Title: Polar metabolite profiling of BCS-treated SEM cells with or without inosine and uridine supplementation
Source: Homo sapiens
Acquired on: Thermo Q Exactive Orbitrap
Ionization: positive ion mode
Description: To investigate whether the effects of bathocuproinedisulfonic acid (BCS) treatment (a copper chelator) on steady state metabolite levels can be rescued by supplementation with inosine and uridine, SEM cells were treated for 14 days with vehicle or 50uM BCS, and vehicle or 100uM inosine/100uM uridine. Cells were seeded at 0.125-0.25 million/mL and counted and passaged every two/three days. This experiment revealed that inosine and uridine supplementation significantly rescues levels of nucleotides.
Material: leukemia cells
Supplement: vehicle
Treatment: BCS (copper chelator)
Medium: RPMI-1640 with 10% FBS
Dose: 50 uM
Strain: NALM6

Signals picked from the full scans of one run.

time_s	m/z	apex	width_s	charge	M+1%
572	361.076	1.2e5	23	-	-
572	209.003	1.2e5	14	-	-
573	263.076	6.1e5	58	-	-
573	484.095	1.8e5	16	-	-
573	433.095	1.7e5	67	-	-
573	310.076	1.0e5	21	-	-
573	284.097	9.7e4	7	-	-
573	188.128	8.8e4	20	-	-
574	244.045	1.8e5	20	-	-
574	353.107	1.6e5	24	-	-
574	708.488	1.5e5	12	-	-
574	394.352	1.3e5	121	-	-
574	158.045	1.1e5	13	-	-
574	225.080	8.8e4	19	-	-
574	514.121	8.6e4	7	-	-
575	184.049	3.7e5	17	-	-
575	402.055	1.7e5	8	-	-
575	400.305	9.1e4	12	-	-
576	261.060	4.8e5	22	-	-
576	246.061	3.3e5	29	-	-
576	145.050	2.8e5	14	-	-
576	248.087	2.7e5	25	-	-
576	663.453	2.3e5	66	-	-
576	127.039	1.7e5	13	-	-
576	283.078	1.6e5	75	-	-
576	261.037	1.5e5	23	-	-
576	413.021	1.2e5	44	-	-
576	303.068	1.2e5	24	-	-
576	166.086	1.2e5	16	-	-
576	228.050	1.2e5	15	-	-
578	338.076	7.4e5	16	-	-
578	492.008	1.9e5	22	-	-
578	257.053	1.1e5	15	-	-
578	114.066	9.6e4	7	-	-
579	283.018	6.9e5	16	-	-
579	260.053	2.4e5	13	-	-
579	230.077	2.3e5	13	-	-
579	379.086	1.5e5	35	-	-
579	235.106	9.7e4	15	-	-
579	407.081	9.5e4	14	-	-
579	403.118	9.2e4	20	-	-
579	513.978	9.1e4	8	-	-
580	478.083	1.7e5	25	-	-
580	305.109	1.0e5	10	-	-
580	420.319	1.0e5	19	-	-
580	408.090	9.9e4	5	-	-
581	598.000	2.6e5	31	-	-
581	227.183	2.5e5	236	-	-
581	357.055	2.0e5	16	-	-
581	172.024	1.7e5	64	-	-
581	391.086	1.5e5	46	-	-
581	102.066	1.5e5	24	-	-
581	390.103	1.1e5	23	-	-
581	167.034	9.3e4	7	-	-
582	295.211	1.1e5	31	-	-
582	280.162	1.1e5	22	-	-
582	388.100	8.8e4	8	-	-
583	667.122	3.9e5	17	1	30
583	184.066	3.8e5	17	-	-
585	442.100	2.4e5	39	-	-
585	247.042	1.7e5	31	-	-
585	280.066	9.8e4	10	-	-
585	358.367	9.8e4	12	-	-
586	444.090	2.7e5	13	-	-
586	312.092	2.7e5	56	-	-
586	129.102	1.4e5	44	-	-
586	164.128	1.3e5	32	-	-
586	133.080	8.6e4	9	-	-
587	239.066	9.6e5	5	-	-
587	303.082	8.0e5	5	-	-
587	257.076	7.9e5	6	-	-
587	249.108	7.3e5	5	-	-
587	214.091	5.3e5	204	-	-
587	213.087	4.6e5	5	-	-
587	295.113	4.6e5	6	-	-
587	339.103	3.3e5	7	-	-
587	415.098	2.2e5	10	-	-
587	408.113	1.8e5	28	-	-
587	285.071	1.7e5	13	-	-
587	297.101	1.5e5	7	-	-
587	141.066	1.4e5	22	-	-
587	844.435	8.0e4	13	-	-
587	143.045	7.9e4	22	-	-
588	347.072	6.2e5	20	-	-
588	164.103	3.3e5	13	-	-
588	298.104	2.3e5	16	-	-
588	451.119	1.1e5	23	-	-
588	168.066	9.4e4	20	-	-
588	183.029	8.9e4	7	-	-
588	233.046	8.1e4	12	-	-
588	329.085	7.9e4	9	-	-
589	595.203	1.1e6	15	1	27
589	369.053	3.5e5	14	-	-
589	274.040	9.7e4	9	-	-
589	142.948	9.2e4	21	-	-
589	212.085	7.3e4	17	-	-
590	203.053	9.5e5	12	-	-
590	447.067	4.0e5	13	-	-
590	244.079	3.6e5	10	-	-
590	313.029	2.8e5	17	-	-
590	324.058	2.0e5	14	-	-
590	198.097	1.4e5	16	-	-
590	245.026	1.3e5	12	-	-
590	333.021	9.5e4	9	-	-
590	361.037	8.2e4	7	-	-
592	389.130	8.4e5	13	1	17
592	232.043	8.2e5	51	-	-
592	317.047	5.5e5	15	-	-
592	361.135	3.3e5	63	-	-
592	214.032	2.8e5	17	-	-
592	234.077	2.0e5	26	-	-
592	146.165	1.3e5	20	-	-
592	422.337	1.2e5	83	-	-
592	428.384	1.1e5	32	-	-
592	171.096	1.1e5	107	-	-
593	273.037	1.1e6	19	-	-
593	158.154	6.4e5	243	-	-
593	329.061	4.3e5	19	-	-
593	230.027	2.3e5	49	-	-
593	299.037	2.2e5	13	-	-
593	458.307	1.0e5	9	-	-
593	182.081	9.3e4	26	-	-
593	314.146	7.7e4	10	-	-
594	262.139	1.0e5	9	-	-
594	327.032	9.7e4	14	-	-
594	192.987	9.2e4	10	-	-
594	106.086	8.2e4	7	-	-
595	205.082	2.6e5	15	-	-
595	518.257	9.5e4	16	-	-
595	222.112	8.3e4	15	-	-
596	188.176	3.4e5	329	-	-
596	318.081	3.1e5	15	-	-
596	412.389	2.0e5	330	-	-
596	198.149	1.5e5	147	-	-
596	302.243	1.4e5	27	-	-
596	200.164	1.3e5	116	-	-
596	323.060	1.1e5	24	-	-
596	415.084	8.9e4	7	-	-
596	763.598	6.5e4	10	-	-
597	489.085	2.5e5	20	-	-
597	281.026	1.7e5	7	-	-
597	297.021	1.3e5	13	-	-
597	431.079	1.1e5	29	-	-
597	526.432	1.0e5	44	-	-
597	428.140	9.9e4	8	-	-
597	199.144	9.0e4	26	-	-
599	345.042	3.5e5	15	-	-
599	444.134	1.1e5	17	-	-
599	463.071	1.0e5	10	-	-
599	166.086	1.0e5	12	-	-
599	400.108	9.6e4	9	-	-
600	340.087	8.0e5	28	1	13
600	291.082	4.3e5	23	-	-
600	277.055	3.2e5	22	-	-
600	274.055	2.8e5	21	-	-
600	363.032	2.5e5	13	-	-
600	452.103	1.5e5	42	-	-
600	243.061	1.0e5	12	-	-
600	350.326	8.8e4	20	-	-
600	240.050	8.3e4	6	-	-
600	152.071	8.1e4	15	-	-
600	225.080	7.4e4	12	-	-
601	393.102	5.7e5	15	-	-
601	227.055	4.7e5	12	-	-
601	249.060	4.0e5	17	-	-
601	200.055	3.9e5	14	-	-
601	285.094	2.7e5	211	-	-
601	182.045	2.6e5	15	-	-
601	403.084	1.8e5	38	-	-
601	228.050	1.5e5	20	-	-
601	356.082	1.2e5	37	-	-
601	396.093	1.2e5	12	-	-
601	458.115	1.1e5	26	-	-
601	383.129	9.6e4	9	-	-
601	404.060	9.1e4	9	-	-
601	233.065	8.7e4	8	-	-
602	305.050	7.6e5	21	1	15
602	259.045	6.7e5	13	-	-
602	348.055	6.2e5	15	-	-
602	252.993	3.4e5	12	-	-
602	171.005	2.6e5	19	-	-
602	484.129	1.9e5	58	-	-
602	338.071	1.8e5	26	-	-
602	130.123	1.3e5	70	-	-
602	469.000	1.3e5	6	-	-
602	231.061	1.3e5	44	-	-
602	230.175	1.1e5	35	-	-
602	175.043	1.1e5	22	-	-
602	113.023	1.1e5	21	-	-
602	241.033	1.1e5	10	-	-
602	173.044	9.2e4	15	-	-
602	168.066	8.1e4	7	-	-
602	212.056	8.0e4	17	-	-
603	275.039	7.6e5	14	-	-
603	219.050	4.7e5	14	-	-
603	447.018	4.4e5	9	-	-
603	214.082	2.1e5	22	-	-
603	271.044	2.1e5	16	-	-
603	287.039	2.0e5	28	-	-
603	458.022	1.5e5	6	-	-
